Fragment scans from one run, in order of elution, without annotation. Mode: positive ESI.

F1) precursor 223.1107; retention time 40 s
abundant:
176.107
less abundant:
223.112 / 198.959 / 177.108 / 158.095 / 121.070 / 120.076 / 119.073 / 107.053 / 86.096

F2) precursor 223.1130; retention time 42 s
abundant:
176.107
less abundant:
223.115 / 177.109 / 158.096 / 120.077 / 119.072 / 118.067
low abundance:
176.075

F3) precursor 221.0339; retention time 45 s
abundant:
176.107
less abundant:
199.979 / 158.098 / 120.077 / 119.073 / 103.053
low abundance:
191.989 / 177.107 / 131.053 / 121.022

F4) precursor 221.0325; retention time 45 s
abundant:
176.106
less abundant:
204.103 / 198.006 / 193.032 / 179.897 / 177.108 / 158.097 / 119.073 / 116.995 / 102.969

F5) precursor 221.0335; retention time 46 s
abundant:
176.107
less abundant:
177.117 / 158.100 / 119.073
low abundance:
146.063

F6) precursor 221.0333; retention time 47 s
abundant:
176.106
less abundant:
158.094 / 145.015 / 120.079 / 119.072 / 84.959 / 76.943
low abundance:
187.111 / 177.109 / 134.944

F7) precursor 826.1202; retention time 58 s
abundant:
622.029 / 205.097
less abundant:
646.994 / 644.015 / 623.038 / 475.996 / 203.060 / 189.073 / 188.068 / 187.147

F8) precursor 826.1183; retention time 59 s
abundant:
622.027 / 205.098
less abundant:
644.010 / 624.051 / 623.029 / 540.003 / 188.068 / 143.071
low abundance:
621.584 / 494.008

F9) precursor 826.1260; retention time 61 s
abundant:
623.028 / 622.028
less abundant:
646.026 / 477.978 / 475.971 / 289.941 / 205.096 / 205.062 / 189.074 / 188.072

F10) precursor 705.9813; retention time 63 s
abundant:
644.010
less abundant:
705.984 / 645.023 / 602.023 / 503.088 / 498.020 / 445.368 / 433.429 / 350.406 / 280.999

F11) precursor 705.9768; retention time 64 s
abundant:
644.015
less abundant:
705.984 / 645.015 / 639.989 / 420.419 / 412.062 / 399.027 / 338.100 / 183.949 / 165.020

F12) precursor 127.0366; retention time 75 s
abundant:
127.038 / 84.959
less abundant:
109.036 / 102.973 / 99.041 / 99.019

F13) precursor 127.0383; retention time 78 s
abundant:
127.038 / 84.959
less abundant:
120.979 / 108.046 / 102.972 / 85.953 / 82.064
low abundance:
110.007

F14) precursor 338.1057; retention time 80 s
abundant:
338.108
less abundant:
331.230 / 318.134 / 315.051 / 298.120 / 271.087 / 187.236 / 186.011 / 182.982 / 164.990

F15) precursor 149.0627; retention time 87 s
abundant:
149.059
less abundant:
136.055 / 134.046 / 132.092 / 131.992 / 130.120 / 129.998 / 115.030 / 105.032 / 80.946

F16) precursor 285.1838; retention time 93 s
abundant:
285.183 / 142.123
less abundant:
276.063 / 270.005 / 251.058 / 243.242 / 241.955 / 221.005 / 138.011 / 121.071

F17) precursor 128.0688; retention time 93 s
abundant:
128.069 / 126.037 / 113.018 / 109.027 / 79.017 / 78.994

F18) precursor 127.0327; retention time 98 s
abundant:
84.959
less abundant:
125.056 / 110.057 / 102.970 / 99.022

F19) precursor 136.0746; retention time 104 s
abundant:
136.073
less abundant:
126.028 / 113.037 / 107.024 / 105.034

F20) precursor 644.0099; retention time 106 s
abundant:
644.013
less abundant:
641.007 / 602.023
low abundance:
641.506 / 580.556 / 552.915 / 549.348 / 378.999 / 345.795 / 326.219

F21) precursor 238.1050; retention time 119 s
abundant:
238.106
less abundant:
223.992 / 220.997 / 214.951 / 201.916 / 155.018 / 149.057 / 148.981 / 140.110 / 134.977

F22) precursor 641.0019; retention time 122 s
abundant:
641.006 / 633.812 / 521.203 / 456.375 / 431.149 / 421.378 / 398.895 / 371.811 / 355.207 / 167.928

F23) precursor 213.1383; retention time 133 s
abundant:
213.140 / 105.070
less abundant:
206.088 / 197.014 / 182.023 / 173.011 / 156.013 / 150.096 / 150.028 / 135.046

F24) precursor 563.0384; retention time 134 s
abundant:
293.013
less abundant:
454.956 / 428.988 / 362.999 / 345.994 / 343.945 / 295.121 / 295.013 / 271.030 / 136.103

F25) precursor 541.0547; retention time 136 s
abundant:
271.031 / 156.011
less abundant:
537.784 / 491.514 / 478.228 / 474.511 / 461.058 / 414.181 / 272.035 / 246.021

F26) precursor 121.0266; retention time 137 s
abundant:
121.029 / 103.053
less abundant:
116.033 / 112.019 / 107.993 / 107.030 / 96.994 / 93.067 / 93.033 / 80.056

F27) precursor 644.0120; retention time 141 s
abundant:
644.013
less abundant:
641.009 / 308.047
low abundance:
602.010 / 599.114 / 520.116 / 520.037 / 452.469 / 230.960 / 204.089

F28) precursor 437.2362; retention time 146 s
abundant:
437.235
less abundant:
418.669 / 418.255 / 393.203 / 392.252 / 332.984 / 328.339 / 258.150 / 226.107 / 213.163

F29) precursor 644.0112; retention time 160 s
abundant:
644.014
less abundant:
641.008 / 602.021 / 601.741 / 557.961 / 510.304 / 499.987 / 338.074 / 337.094 / 330.866

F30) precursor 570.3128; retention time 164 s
abundant:
570.313
less abundant:
473.893 / 406.967 / 393.754 / 374.986 / 359.282 / 337.182 / 287.029 / 281.013 / 160.991

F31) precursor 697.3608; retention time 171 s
abundant:
697.364
less abundant:
693.945 / 624.057 / 533.578 / 468.512 / 408.489 / 406.017 / 348.954 / 338.095 / 272.129

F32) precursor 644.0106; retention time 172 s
abundant:
644.011
less abundant:
641.010 / 640.719 / 602.029 / 581.387 / 537.529 / 506.920 / 381.161 / 377.232 / 377.125

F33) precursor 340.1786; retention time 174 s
abundant:
340.178 / 338.110
less abundant:
338.167 / 292.013 / 272.118 / 268.970 / 250.942 / 233.027 / 163.072 / 147.080

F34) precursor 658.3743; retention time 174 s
abundant:
658.365 / 655.319 / 525.928 / 517.230 / 487.650 / 432.940 / 405.032 / 378.037 / 368.189 / 169.095

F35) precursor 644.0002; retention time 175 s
abundant:
641.002 / 573.271 / 482.904
less abundant:
609.257 / 602.023 / 589.814 / 569.038 / 426.833 / 313.202 / 249.998

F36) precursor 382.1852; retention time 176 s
abundant:
382.190
less abundant:
357.001 / 331.206 / 270.942 / 263.035 / 249.064 / 244.946 / 225.172 / 98.984 / 89.057

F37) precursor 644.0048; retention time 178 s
abundant:
644.013
less abundant:
622.039 / 584.064 / 502.532 / 480.293 / 471.470 / 459.829 / 369.943 / 327.391 / 313.121

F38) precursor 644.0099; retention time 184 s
abundant:
644.015
less abundant:
641.513 / 640.992 / 584.262 / 484.275 / 452.754 / 400.924 / 345.295 / 326.811 / 273.735

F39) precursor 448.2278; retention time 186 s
abundant:
448.232
less abundant:
445.707 / 445.215 / 427.062 / 391.204 / 372.081 / 322.858 / 302.116 / 292.008 / 159.009

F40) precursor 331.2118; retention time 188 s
abundant:
331.208
less abundant:
329.212 / 301.984 / 278.107 / 260.000 / 255.107 / 195.124 / 149.059
low abundance:
122.009 / 84.044

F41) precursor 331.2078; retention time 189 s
abundant:
331.208
less abundant:
329.193
low abundance:
300.171 / 295.150 / 282.251 / 274.954 / 256.951 / 223.992 / 149.058 / 135.964

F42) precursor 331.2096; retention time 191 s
abundant:
331.209
less abundant:
329.191
low abundance:
313.045 / 281.091 / 253.926 / 245.056 / 233.061 / 173.112 / 149.063 / 97.076

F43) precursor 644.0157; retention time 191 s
abundant:
644.010
less abundant:
602.017 / 554.959 / 450.664 / 432.909 / 357.002 / 266.023 / 233.971 / 211.055 / 182.116

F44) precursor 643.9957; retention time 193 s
abundant:
640.810 / 611.332 / 602.026 / 544.450 / 514.130 / 438.931 / 424.898 / 399.008 / 344.124 / 310.985

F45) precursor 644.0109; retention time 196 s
abundant:
644.011
less abundant:
612.943 / 584.304 / 524.403 / 513.287 / 472.578 / 454.980 / 450.521 / 393.966 / 274.932

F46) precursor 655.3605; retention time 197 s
abundant:
655.353
less abundant:
653.345 / 652.850 / 652.336 / 644.866 / 644.358 / 597.845 / 525.797 / 449.039 / 177.111

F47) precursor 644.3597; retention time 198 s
abundant:
644.369 / 553.874 / 359.120 / 356.432 / 353.159 / 338.964 / 299.045 / 216.882 / 176.106 / 123.081

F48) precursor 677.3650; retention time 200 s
abundant:
677.365
less abundant:
675.375 / 674.945 / 674.860 / 674.712 / 674.357 / 667.379 / 666.884 / 447.236 / 185.043

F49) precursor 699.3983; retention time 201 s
abundant:
696.882 / 688.781 / 688.382 / 678.386 / 644.022 / 555.589 / 522.487 / 160.929 / 133.084 / 89.057

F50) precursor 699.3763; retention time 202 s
abundant:
699.382 / 696.871 / 696.367 / 644.015
less abundant:
697.723 / 697.393 / 688.894 / 688.386 / 305.932 / 133.085

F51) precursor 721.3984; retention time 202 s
abundant:
721.395 / 710.411 / 133.089
less abundant:
719.415 / 718.872 / 718.392 / 599.924 / 591.479 / 525.286 / 437.232

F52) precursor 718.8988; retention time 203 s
abundant:
718.899 / 436.232 / 345.145 / 89.057
less abundant:
710.459 / 616.865 / 463.220 / 263.151 / 127.044 / 87.041

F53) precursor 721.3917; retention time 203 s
abundant:
721.394
less abundant:
718.906 / 718.389 / 710.957 / 710.402 / 653.698 / 622.037 / 265.162 / 177.111 / 94.001

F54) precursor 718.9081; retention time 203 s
abundant:
710.897 / 710.396 / 695.945 / 683.759 / 623.296 / 622.012 / 541.197 / 437.238 / 410.254 / 133.084

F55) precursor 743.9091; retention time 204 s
abundant:
743.918
less abundant:
740.935 / 740.403 / 732.402 / 437.239 / 280.940 / 265.167 / 177.118 / 133.090 / 89.056

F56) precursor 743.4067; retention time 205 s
abundant:
743.405 / 740.923
less abundant:
741.398 / 741.329 / 740.399 / 732.906 / 732.418 / 133.086 / 125.009
low abundance:
89.061

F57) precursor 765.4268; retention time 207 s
abundant:
765.420
less abundant:
763.424 / 762.928 / 762.399 / 755.424 / 754.427 / 678.240 / 640.683 / 550.919 / 133.085

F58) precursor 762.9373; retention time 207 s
abundant:
762.927 / 754.931 / 754.434 / 133.085
less abundant:
673.135 / 588.856 / 550.909 / 347.203 / 233.066 / 179.127

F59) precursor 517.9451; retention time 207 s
abundant:
517.941 / 515.941
less abundant:
516.267 / 481.265 / 467.882 / 417.039 / 322.173 / 239.166 / 133.088 / 87.043

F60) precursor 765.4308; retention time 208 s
abundant:
765.421
less abundant:
763.442 / 762.923 / 762.406 / 755.437 / 754.434 / 632.373 / 623.041 / 140.066 / 133.083

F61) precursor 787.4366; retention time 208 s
abundant:
785.453 / 785.416 / 784.943 / 776.450 / 747.703 / 525.288 / 469.027 / 334.051 / 168.037 / 133.085

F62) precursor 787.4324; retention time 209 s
abundant:
787.433
less abundant:
785.437 / 784.951 / 784.416 / 777.443 / 776.444 / 525.291 / 481.260 / 261.137 / 168.037

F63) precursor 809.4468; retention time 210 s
abundant:
809.445 / 806.948 / 806.439
less abundant:
807.930 / 807.481 / 807.432 / 798.966 / 737.805 / 729.228 / 544.621

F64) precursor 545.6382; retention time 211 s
abundant:
542.728 / 540.299 / 535.629 / 526.309 / 481.284 / 371.241 / 207.057 / 144.074 / 133.086 / 89.057

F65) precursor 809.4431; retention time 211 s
abundant:
809.444 / 806.954
less abundant:
806.428 / 798.982 / 706.457 / 646.870 / 609.272 / 565.885 / 208.058 / 133.080

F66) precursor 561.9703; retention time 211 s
abundant:
561.968 / 560.303 / 559.960 / 133.085 / 89.059
less abundant:
525.284 / 518.958 / 340.118 / 288.157 / 232.144

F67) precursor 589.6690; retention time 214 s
abundant:
583.988 / 582.653 / 344.173 / 343.168 / 177.111 / 89.058
less abundant:
587.300 / 525.281 / 275.085 / 133.088

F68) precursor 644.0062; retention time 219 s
abundant:
644.015
less abundant:
612.830 / 602.020 / 595.252 / 579.957 / 421.389 / 374.970 / 353.167 / 307.151 / 133.084

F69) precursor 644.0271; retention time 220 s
abundant:
591.367 / 590.292 / 563.164 / 404.863 / 375.194 / 283.025 / 193.973 / 133.084 / 89.058 / 87.042

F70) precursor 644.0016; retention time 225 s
abundant:
644.006
less abundant:
640.362 / 554.241 / 539.461 / 485.481 / 381.125 / 380.125 / 347.993 / 295.824 / 235.213

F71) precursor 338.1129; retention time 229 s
abundant:
312.983 / 305.047 / 291.873 / 276.905 / 274.178 / 248.963 / 234.878 / 225.036 / 204.960 / 134.102

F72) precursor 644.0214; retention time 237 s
abundant:
641.004 / 620.211 / 607.410 / 579.951 / 568.514 / 523.262 / 509.226 / 440.663 / 374.104 / 348.200

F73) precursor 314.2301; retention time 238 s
abundant:
149.058
less abundant:
310.989 / 299.143 / 293.031 / 287.208 / 177.998 / 176.991 / 153.126 / 144.111 / 85.026

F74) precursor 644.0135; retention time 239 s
abundant:
619.184 / 574.370 / 558.017 / 520.253 / 394.683 / 379.302 / 359.392 / 302.120 / 296.940 / 185.097

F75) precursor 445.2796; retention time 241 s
abundant:
445.275
less abundant:
309.138 / 285.917 / 218.022 / 195.002 / 194.946 / 189.131 / 159.118 / 142.081 / 128.055

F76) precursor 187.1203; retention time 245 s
abundant:
187.121
less abundant:
181.954 / 177.019 / 168.112 / 163.946 / 163.012 / 156.995 / 126.053 / 114.050 / 102.969

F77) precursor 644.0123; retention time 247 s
abundant:
644.009
less abundant:
558.395 / 517.458 / 451.668 / 385.014 / 358.141 / 307.220 / 247.987 / 136.921 / 131.060

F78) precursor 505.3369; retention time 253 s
abundant:
505.333
less abundant:
489.019 / 477.683 / 467.666 / 457.295 / 419.487 / 416.423 / 415.068 / 302.882 / 151.152

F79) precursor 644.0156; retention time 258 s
abundant:
644.011
less abundant:
622.033 / 597.021 / 544.517 / 530.241 / 414.224 / 337.104 / 297.129 / 274.012 / 195.075

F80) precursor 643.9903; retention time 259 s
abundant:
641.014 / 606.402 / 592.421 / 520.050 / 471.724 / 393.706 / 375.968 / 340.361 / 227.985 / 144.962

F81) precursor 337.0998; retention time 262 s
abundant:
335.217 / 312.016 / 310.928 / 300.924 / 296.901 / 274.160 / 274.069 / 212.939 / 171.118 / 135.002

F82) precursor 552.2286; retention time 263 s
abundant:
530.214 / 529.214 / 413.239 / 395.222
less abundant:
531.210 / 511.210 / 493.201 / 414.235 / 328.126 / 120.079

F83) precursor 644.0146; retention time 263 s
abundant:
644.011
less abundant:
602.037 / 595.026 / 570.422 / 553.244 / 482.089 / 308.950 / 294.847 / 277.027 / 104.108

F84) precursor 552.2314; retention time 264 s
abundant:
529.215 / 413.235
less abundant:
530.239 / 512.197 / 511.193 / 494.197 / 493.179 / 431.249 / 396.224 / 174.940

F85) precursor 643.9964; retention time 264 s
abundant:
644.006
less abundant:
641.378 / 598.172 / 587.163 / 562.038 / 517.229 / 340.112 / 338.117 / 327.146 / 188.916

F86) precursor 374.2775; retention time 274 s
abundant:
356.265 / 355.264
less abundant:
374.279 / 337.255 / 245.153 / 239.179 / 213.163 / 199.147 / 159.115 / 145.100

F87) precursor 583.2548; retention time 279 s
abundant:
583.259 / 297.122
less abundant:
554.282 / 525.231 / 503.702 / 482.461 / 317.097 / 299.128 / 292.116 / 257.143

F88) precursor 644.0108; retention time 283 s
abundant:
644.015
less abundant:
642.051 / 641.005 / 634.563 / 630.765 / 630.119 / 605.071 / 569.612 / 468.894 / 415.980

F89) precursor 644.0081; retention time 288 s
abundant:
644.012
less abundant:
620.969 / 613.416 / 602.021 / 581.118 / 510.053 / 437.886 / 332.170 / 280.910 / 248.978

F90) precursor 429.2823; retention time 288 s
abundant:
429.284
less abundant:
419.486 / 413.306 / 339.222 / 313.115 / 241.045 / 195.147 / 190.005 / 172.071 / 159.115

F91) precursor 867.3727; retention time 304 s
abundant:
454.170 / 453.166
less abundant:
792.777 / 774.502 / 742.694 / 455.167 / 454.114 / 437.205 / 357.023 / 180.005

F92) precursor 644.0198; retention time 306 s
abundant:
644.012
less abundant:
622.042 / 558.003 / 437.204 / 435.983 / 338.114 / 230.255 / 190.926 / 136.930 / 115.031

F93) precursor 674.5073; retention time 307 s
abundant:
674.498 / 614.440 / 520.406 / 472.009 / 454.802 / 273.129 / 159.095 / 158.974 / 142.123 / 133.079

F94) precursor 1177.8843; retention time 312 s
abundant:
785.592 / 357.279
less abundant:
786.596 / 375.288 / 358.282
low abundance:
787.600

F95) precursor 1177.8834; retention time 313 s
abundant:
357.280
less abundant:
786.598 / 785.587 / 375.289 / 359.287 / 358.279
low abundance:
275.198

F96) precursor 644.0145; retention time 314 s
abundant:
644.012
less abundant:
640.881 / 639.601 / 628.409 / 620.222 / 447.359 / 353.085 / 262.997 / 219.183 / 188.933

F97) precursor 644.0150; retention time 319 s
abundant:
644.011
less abundant:
606.624 / 571.754 / 564.011 / 549.995 / 530.785 / 496.942 / 476.099 / 467.075 / 178.055

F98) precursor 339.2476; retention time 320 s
abundant:
337.104
less abundant:
329.155 / 161.132
low abundance:
337.170 / 291.144 / 208.128 / 151.146 / 144.981

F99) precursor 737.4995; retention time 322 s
abundant:
737.503
less abundant:
707.040 / 697.313 / 682.449 / 632.771 / 543.421 / 456.215 / 306.979 / 298.122 / 184.074

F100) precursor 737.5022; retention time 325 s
abundant:
737.506
low abundance:
734.567 / 706.038 / 680.342 / 643.426 / 558.696 / 517.067 / 337.080 / 227.086 / 98.064

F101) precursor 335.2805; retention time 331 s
abundant:
335.281 / 333.198 / 273.074 / 239.231 / 205.001 / 188.910 / 139.128 / 116.003 / 90.067 / 89.060

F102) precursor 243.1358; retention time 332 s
abundant:
243.132
less abundant:
234.005 / 233.967 / 229.035 / 199.062 / 181.022 / 146.969 / 134.014 / 126.104 / 85.099

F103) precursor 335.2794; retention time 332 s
abundant:
333.205 / 333.178 / 253.957 / 239.998 / 222.995 / 191.968 / 186.998 / 140.029 / 132.984 / 85.102

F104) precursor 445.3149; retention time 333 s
abundant:
445.312
less abundant:
423.985 / 380.322 / 281.015 / 265.261 / 245.080 / 157.094 / 140.999 / 131.031 / 118.091

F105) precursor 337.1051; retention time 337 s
abundant:
337.105
less abundant:
335.193 / 277.118 / 262.099 / 261.105 / 219.172 / 149.095 / 123.078
low abundance:
209.111 / 181.124

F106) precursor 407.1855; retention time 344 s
abundant:
407.181
less abundant:
404.215 / 375.236 / 323.897 / 285.174 / 233.078 / 212.042 / 173.115 / 166.007 / 117.091

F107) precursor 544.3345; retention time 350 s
abundant:
544.339 / 184.073 / 104.106
less abundant:
542.328 / 526.335 / 504.259 / 503.126 / 484.253 / 483.243 / 125.000

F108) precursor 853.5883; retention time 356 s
abundant:
853.594
less abundant:
498.256 / 104.107
low abundance:
797.276 / 774.138 / 770.973 / 552.238 / 545.282 / 496.354 / 329.921

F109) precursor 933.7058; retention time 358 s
abundant:
636.459 / 635.457 / 355.216 / 337.205
less abundant:
637.461 / 373.226 / 356.219 / 338.208 / 319.193 / 261.102

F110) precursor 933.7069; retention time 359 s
abundant:
636.459 / 635.456 / 355.215 / 337.206
less abundant:
637.464 / 373.229 / 356.217 / 338.209 / 319.193 / 261.099

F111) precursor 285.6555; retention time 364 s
abundant:
277.153 / 273.136 / 240.109 / 228.971 / 216.979 / 184.072 / 181.027 / 180.955 / 162.954 / 136.929

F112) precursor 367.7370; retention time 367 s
abundant:
297.170 / 293.163 / 286.157 / 277.155 / 275.153 / 184.073
less abundant:
331.216 / 276.887 / 268.150 / 228.979

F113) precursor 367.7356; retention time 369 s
abundant:
286.150 / 277.157 / 275.155 / 268.153 / 228.981 / 184.073 / 162.946 / 104.109
less abundant:
332.219 / 167.042

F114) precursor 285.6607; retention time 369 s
abundant:
277.154 / 275.157 / 258.040 / 231.219 / 184.074 / 180.956 / 124.996 / 104.104
less abundant:
216.984 / 76.038

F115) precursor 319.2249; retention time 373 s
abundant:
319.224
low abundance:
317.210 / 284.164 / 277.158 / 256.085 / 251.910 / 240.245 / 198.970 / 184.074 / 104.102

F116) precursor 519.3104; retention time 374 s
abundant:
459.249 / 104.107
less abundant:
516.323 / 460.256 / 313.276 / 184.074 / 146.982 / 105.108
low abundance:
314.278

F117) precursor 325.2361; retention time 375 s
abundant:
325.235
less abundant:
323.171 / 275.157 / 265.268 / 264.269 / 264.194 / 222.054 / 177.037 / 148.068 / 135.114

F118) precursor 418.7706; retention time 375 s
abundant:
418.772
less abundant:
395.191 / 342.125 / 337.192 / 313.183 / 303.182 / 277.148 / 240.102 / 184.066 / 160.010

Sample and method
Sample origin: Homo sapiens
MS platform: impact
Study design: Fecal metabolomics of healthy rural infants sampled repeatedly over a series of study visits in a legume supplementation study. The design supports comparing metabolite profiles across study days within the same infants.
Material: feces
Method: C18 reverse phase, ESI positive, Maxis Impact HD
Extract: ethanol-water (9:1)
Clinical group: healthy
Time: day 18
Study: Malawi Legume Study
